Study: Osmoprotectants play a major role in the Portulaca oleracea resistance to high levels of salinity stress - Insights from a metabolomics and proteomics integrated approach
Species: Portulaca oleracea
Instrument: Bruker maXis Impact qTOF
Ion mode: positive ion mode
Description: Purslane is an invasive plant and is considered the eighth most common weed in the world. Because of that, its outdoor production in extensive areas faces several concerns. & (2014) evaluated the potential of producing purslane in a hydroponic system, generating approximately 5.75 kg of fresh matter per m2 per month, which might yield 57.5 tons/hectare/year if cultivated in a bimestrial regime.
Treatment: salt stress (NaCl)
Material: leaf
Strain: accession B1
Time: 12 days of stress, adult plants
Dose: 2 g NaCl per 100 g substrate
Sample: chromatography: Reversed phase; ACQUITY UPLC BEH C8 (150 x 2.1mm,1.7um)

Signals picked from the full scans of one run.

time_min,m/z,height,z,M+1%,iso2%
5.08,844.685,9.1e3,1,63,21
5.08,867.670,6.2e3,-,-,-
5.08,746.567,1.8e3,1,52,-
5.10,882.641,2.6e3,1,67,42
5.10,866.667,1.1e4,-,-,-
5.19,788.614,2.9e4,1,54,-
5.19,810.594,2.2e3,1,59,31
5.21,427.392,2.3e3,-,-,-
5.23,457.260,1.8e3,-,-,-
5.26,444.419,3.3e3,-,-,-
5.32,633.471,1.5e3,-,-,-
5.35,449.373,3.2e3,1,39,-
5.35,337.273,1.6e3,-,-,-
5.35,615.494,1.0e4,1,42,-
5.36,631.468,9.1e3,1,45,-
5.36,610.539,7.5e3,1,45,21
5.36,313.273,2.6e3,1,27,-
5.36,465.348,2.2e3,-,-,-
5.38,807.593,2.3e3,-,-,-
5.39,409.382,2.3e3,-,-,-
5.40,362.925,1.9e3,-,-,-
5.47,642.513,1.7e3,-,-,-
5.48,569.380,6.3e3,1,44,-
5.48,437.374,1.9e3,-,-,-
5.49,397.382,1.5e4,1,29,8
5.50,548.401,3.7e3,-,-,-
5.53,641.510,3.3e3,-,-,-
5.53,414.380,1.8e3,-,-,-
5.54,657.483,4.7e3,1,46,19
5.54,636.554,3.7e3,1,46,-
5.55,814.630,2.1e3,-,-,-
5.56,489.804,2.3e3,-,-,-
5.60,413.377,3.9e3,-,-,-
5.69,880.683,1.8e3,1,60,-
5.80,1439.926,1.7e3,-,-,-
5.80,938.532,1.5e3,-,-,-
5.80,657.484,2.2e3,-,-,-
5.81,641.510,2.2e3,-,-,-
5.82,960.519,3.5e3,1,80,-
5.82,636.555,1.6e3,1,56,-
5.83,892.532,4.0e4,-,-,-
5.84,871.571,1.6e3,-,-,-
5.85,937.527,2.1e3,-,-,-
5.85,907.519,1.9e3,1,67,-
5.86,915.522,9.2e3,1,77,46
5.86,894.313,1.6e3,-,-,-
5.87,893.538,7.9e4,1,65,34
5.87,931.495,2.7e3,1,81,67
5.88,962.522,1.9e3,1,47,-
6.01,591.495,1.9e3,-,-,-
6.05,607.468,2.0e3,1,61,-
6.13,850.672,1.8e3,1,66,-
6.15,790.629,3.1e3,-,-,-
6.17,791.633,2.1e3,-,-,-
6.19,470.331,1.6e3,-,-,-
6.20,451.356,1.9e3,-,-,-
6.22,633.483,3.4e3,-,-,-
6.24,617.509,3.1e3,1,54,-
6.24,895.700,2.2e3,-,-,-
6.25,634.487,1.8e3,1,45,-
6.25,873.719,1.7e3,-,-,-
6.25,612.554,2.9e3,-,-,-
6.27,872.715,3.0e3,-,-,-
6.30,894.697,4.1e3,-,-,-
6.38,580.543,3.2e3,-,-,-
6.38,585.499,2.8e3,-,-,-
6.38,602.475,2.3e3,-,-,-
6.40,816.645,1.6e3,1,64,-
6.41,601.472,4.3e3,-,-,-
6.41,581.547,1.8e3,-,-,-
6.44,806.590,4.6e3,-,-,-
6.46,788.605,2.9e3,-,-,-
6.46,429.371,1.7e3,-,-,-
6.47,789.612,5.1e3,-,-,-
6.47,807.590,2.3e3,1,44,-
6.49,749.620,3.5e3,1,53,25
6.49,748.612,2.0e3,-,-,-
6.50,805.586,8.4e3,-,-,-
6.51,784.657,4.7e3,1,63,30
6.51,804.579,1.9e3,-,-,-
6.54,489.806,1.6e3,-,-,-
6.59,297.878,1.7e3,-,-,-
6.63,659.499,3.8e3,1,44,23
6.64,638.570,2.5e3,1,56,-
6.65,643.525,2.8e3,1,53,-
6.65,484.495,1.6e3,-,-,-
6.69,483.491,3.7e3,-,-,-
6.69,523.483,3.4e3,-,-,-
6.70,539.457,3.9e3,1,44,-
6.73,427.392,5.7e3,-,-,-
6.73,428.396,2.8e3,-,-,-
6.81,699.546,1.7e3,-,-,-
6.87,842.660,2.3e3,-,-,-
6.90,471.794,2.5e3,-,-,-
6.90,489.804,1.9e3,-,-,-
7.06,1057.728,1.8e3,-,-,-
7.09,1058.731,1.6e3,-,-,-
7.09,1052.771,2.3e3,1,75,-
7.09,1073.702,1.8e3,1,62,-
7.25,585.353,6.8e3,-,-,-
